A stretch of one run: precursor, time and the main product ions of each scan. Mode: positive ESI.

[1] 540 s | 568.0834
108.0846 (rel. 17);
117.0909 (rel. 100);
133.0789 (rel. 14);
146.1116 (rel. 12);
175.1333 (rel. 43);
233.1713 (rel. 29);
281.2933 (rel. 10);
282.2811 (rel. 33);
283.2783 (rel. 16);
299.3047 (rel. 13);
310.3030 (rel. 27);
311.3129 (rel. 9);
565.5621 (rel. 47);
566.5732 (rel. 17)

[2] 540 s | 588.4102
117.0900 (rel. 88);
186.1255 (rel. 73);
215.1302 (rel. 41);
273.1957 (rel. 100);
299.0974 (rel. 35);
305.8784 (rel. 48);
313.1983 (rel. 38);
402.9313 (rel. 37);
409.2578 (rel. 42);
414.9663 (rel. 34);
447.2927 (rel. 34);
558.0273 (rel. 52);
568.0715 (rel. 50);
585.6528 (rel. 42)

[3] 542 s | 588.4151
115.0760 (rel. 64);
117.0872 (rel. 86);
151.1236 (rel. 70);
154.0952 (rel. 49);
172.9854 (rel. 55);
186.1211 (rel. 97);
244.1698 (rel. 45);
481.3924 (rel. 57);
521.8311 (rel. 48);
558.0214 (rel. 100);
568.9140 (rel. 44);
586.0502 (rel. 55);
586.4563 (rel. 53);
588.4185 (rel. 94)

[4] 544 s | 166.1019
84.0421 (rel. 4);
124.0870 (rel. 100);
125.0720 (rel. 13);
148.0760 (rel. 9)

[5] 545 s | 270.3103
81.0700 (rel. 82);
198.1042 (rel. 100)

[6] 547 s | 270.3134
110.9185 (rel. 5);
148.0869 (rel. 6);
180.1393 (rel. 7);
186.0980 (rel. 4);
187.1102 (rel. 6);
201.0665 (rel. 6);
207.9636 (rel. 8);
230.1405 (rel. 20);
231.1310 (rel. 7);
270.3135 (rel. 100)

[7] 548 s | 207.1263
83.0606 (rel. 6);
123.0706 (rel. 7);
125.0677 (rel. 7);
148.0824 (rel. 33);
151.0832 (rel. 6);
159.9504 (rel. 6);
165.1135 (rel. 28);
166.0957 (rel. 44);
167.1006 (rel. 5);
168.0788 (rel. 6);
189.0966 (rel. 10);
190.0862 (rel. 6);
207.1247 (rel. 100)

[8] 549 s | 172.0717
130.0607 (rel. 100);
172.0714 (rel. 43)

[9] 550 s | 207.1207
83.0587 (rel. 18);
124.0871 (rel. 23);
133.0770 (rel. 7);
137.0684 (rel. 8);
148.0849 (rel. 13);
149.0890 (rel. 5);
150.0664 (rel. 15);
165.1120 (rel. 100);
166.0954 (rel. 24);
168.0679 (rel. 7);
191.1452 (rel. 5);
207.1228 (rel. 95)

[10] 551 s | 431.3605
98.9835 (rel. 100);
116.9966 (rel. 8);
149.0609 (rel. 6);
151.0747 (rel. 6);
165.0532 (rel. 8);
167.0735 (rel. 14);
193.0825 (rel. 4);
207.0954 (rel. 4);
267.1832 (rel. 6);
390.7486 (rel. 5);
429.1736 (rel. 5);
429.2848 (rel. 12);
429.3390 (rel. 10);
431.3566 (rel. 24)

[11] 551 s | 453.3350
98.9836 (rel. 17);
152.0088 (rel. 6);
185.9689 (rel. 9);
187.0379 (rel. 65);
268.1763 (rel. 10);
284.8019 (rel. 7);
302.8247 (rel. 9);
308.2067 (rel. 6);
344.1963 (rel. 8);
434.0196 (rel. 7);
437.1738 (rel. 7);
451.2091 (rel. 6);
451.4249 (rel. 9);
453.3312 (rel. 100)

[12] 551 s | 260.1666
90.9738 (rel. 51);
136.0449 (rel. 22);
161.0944 (rel. 19);
175.0329 (rel. 24);
190.9778 (rel. 31);
217.0941 (rel. 15);
241.2673 (rel. 26);
260.1628 (rel. 100)

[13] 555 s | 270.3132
95.0458 (rel. 4);
149.0704 (rel. 4);
186.0666 (rel. 7);
188.1287 (rel. 8);
190.1016 (rel. 5);
212.0921 (rel. 4);
230.1387 (rel. 3);
232.0501 (rel. 5);
268.1531 (rel. 4);
270.3131 (rel. 100)

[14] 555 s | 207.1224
124.0840 (rel. 9);
148.0843 (rel. 29);
149.0932 (rel. 5);
150.0607 (rel. 9);
165.1147 (rel. 59);
166.0988 (rel. 12);
166.1385 (rel. 4);
178.0965 (rel. 4);
179.0669 (rel. 3);
189.0142 (rel. 4);
189.1019 (rel. 4);
191.0853 (rel. 5);
207.1229 (rel. 100)

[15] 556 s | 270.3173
92.0509 (rel. 6);
168.0420 (rel. 5);
189.1140 (rel. 6);
213.1136 (rel. 6);
225.1109 (rel. 3);
227.2551 (rel. 4);
254.1371 (rel. 4);
270.3144 (rel. 100)

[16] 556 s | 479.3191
98.9837 (rel. 100);
116.9955 (rel. 6);
124.9395 (rel. 4);
128.9518 (rel. 5);
161.0583 (rel. 4);
267.1733 (rel. 11);
268.1761 (rel. 4);
279.1167 (rel. 5);
311.1365 (rel. 4);
435.3747 (rel. 12);
477.3088 (rel. 5);
479.3226 (rel. 42)

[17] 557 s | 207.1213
124.0831 (rel. 16);
148.0885 (rel. 13);
148.8797 (rel. 6);
150.0710 (rel. 8);
161.1077 (rel. 3);
165.1130 (rel. 57);
166.0948 (rel. 13);
166.1331 (rel. 5);
167.1001 (rel. 4);
190.0930 (rel. 3);
207.1239 (rel. 100)

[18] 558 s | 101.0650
100.0747 (rel. 15);
101.0295 (rel. 5);
101.0700 (rel. 100);
101.1060 (rel. 8)

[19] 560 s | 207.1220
83.0616 (rel. 7);
107.9685 (rel. 10);
122.0987 (rel. 8);
124.0839 (rel. 15);
148.0829 (rel. 33);
149.0720 (rel. 8);
162.0743 (rel. 6);
164.1174 (rel. 6);
164.9493 (rel. 6);
165.1127 (rel. 63);
166.0953 (rel. 40);
188.0816 (rel. 5);
190.0985 (rel. 8);
207.1230 (rel. 100)

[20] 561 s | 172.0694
113.0301 (rel. 4);
130.0597 (rel. 100);
172.0703 (rel. 62)

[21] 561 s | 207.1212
83.0618 (rel. 11);
95.0173 (rel. 5);
125.0924 (rel. 8);
140.9730 (rel. 6);
148.0865 (rel. 41);
149.0676 (rel. 6);
149.0867 (rel. 5);
150.0670 (rel. 13);
150.0947 (rel. 6);
151.0450 (rel. 6);
165.1118 (rel. 83);
166.0982 (rel. 14);
167.1053 (rel. 6);
207.1229 (rel. 100)

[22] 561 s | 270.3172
120.0442 (rel. 3);
140.0760 (rel. 3);
153.0091 (rel. 4);
186.0546 (rel. 3);
210.1298 (rel. 4);
230.1307 (rel. 3);
242.1313 (rel. 3);
251.0307 (rel. 4);
255.7910 (rel. 2);
268.1535 (rel. 3);
270.3134 (rel. 100)

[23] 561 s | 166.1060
124.0861 (rel. 100);
125.0726 (rel. 6);
148.0867 (rel. 8);
149.0825 (rel. 5)

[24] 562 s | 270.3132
85.0980 (rel. 3);
124.0906 (rel. 4);
145.0493 (rel. 3);
149.0705 (rel. 5);
156.0113 (rel. 4);
211.0428 (rel. 4);
215.1258 (rel. 3);
226.0994 (rel. 3);
230.1346 (rel. 6);
233.1548 (rel. 3);
241.1299 (rel. 5);
251.1268 (rel. 3);
268.1906 (rel. 3);
270.3145 (rel. 100)

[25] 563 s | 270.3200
92.0058 (rel. 5);
99.1114 (rel. 3);
113.1317 (rel. 4);
131.0557 (rel. 4);
169.0548 (rel. 6);
189.1160 (rel. 3);
198.1060 (rel. 3);
203.0246 (rel. 3);
213.1369 (rel. 4);
227.2644 (rel. 3);
230.1367 (rel. 3);
255.1017 (rel. 4);
268.2047 (rel. 3);
270.3169 (rel. 100)

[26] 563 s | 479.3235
85.0608 (rel. 5);
98.9833 (rel. 68);
101.0713 (rel. 7);
116.9934 (rel. 5);
188.0704 (rel. 5);
267.1743 (rel. 6);
268.1753 (rel. 11);
311.1441 (rel. 11);
436.3527 (rel. 5);
437.3950 (rel. 6);
437.9131 (rel. 6);
438.3283 (rel. 4);
477.3165 (rel. 6);
479.3232 (rel. 100)

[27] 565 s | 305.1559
91.0536 (rel. 14);
121.0785 (rel. 5);
129.0688 (rel. 10);
168.0300 (rel. 7);
213.2388 (rel. 9);
262.8433 (rel. 10);
290.8411 (rel. 7);
303.1210 (rel. 10);
303.2219 (rel. 7);
305.1566 (rel. 100)

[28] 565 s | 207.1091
123.0393 (rel. 9);
124.0627 (rel. 8);
125.0653 (rel. 10);
125.0827 (rel. 8);
147.0896 (rel. 10);
148.0861 (rel. 44);
149.0933 (rel. 6);
149.1051 (rel. 9);
150.0627 (rel. 22);
163.1165 (rel. 7);
165.1132 (rel. 100);
166.0988 (rel. 10);
168.0784 (rel. 8);
189.0848 (rel. 8)

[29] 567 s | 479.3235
80.9484 (rel. 5);
98.9840 (rel. 58);
116.9915 (rel. 7);
123.0101 (rel. 4);
124.9356 (rel. 4);
169.0369 (rel. 4);
254.0463 (rel. 4);
267.1743 (rel. 4);
311.1181 (rel. 8);
311.1420 (rel. 6);
360.2679 (rel. 4);
435.3565 (rel. 5);
477.3119 (rel. 6);
479.3247 (rel. 100)

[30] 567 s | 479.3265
98.9843 (rel. 47);
112.0863 (rel. 5);
124.0874 (rel. 4);
124.9339 (rel. 5);
152.0129 (rel. 4);
211.0468 (rel. 4);
212.0453 (rel. 5);
233.0205 (rel. 4);
249.1956 (rel. 6);
267.1727 (rel. 8);
311.1329 (rel. 13);
404.7571 (rel. 4);
435.3595 (rel. 9);
479.3237 (rel. 100)

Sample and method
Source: Homo sapiens
Mass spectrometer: maXis impact HD
Extract: 90% ethanol-water
Material: stool (fecal swab)
Method: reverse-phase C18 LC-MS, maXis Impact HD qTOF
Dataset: American Gut Phase 1 - Metabolomics
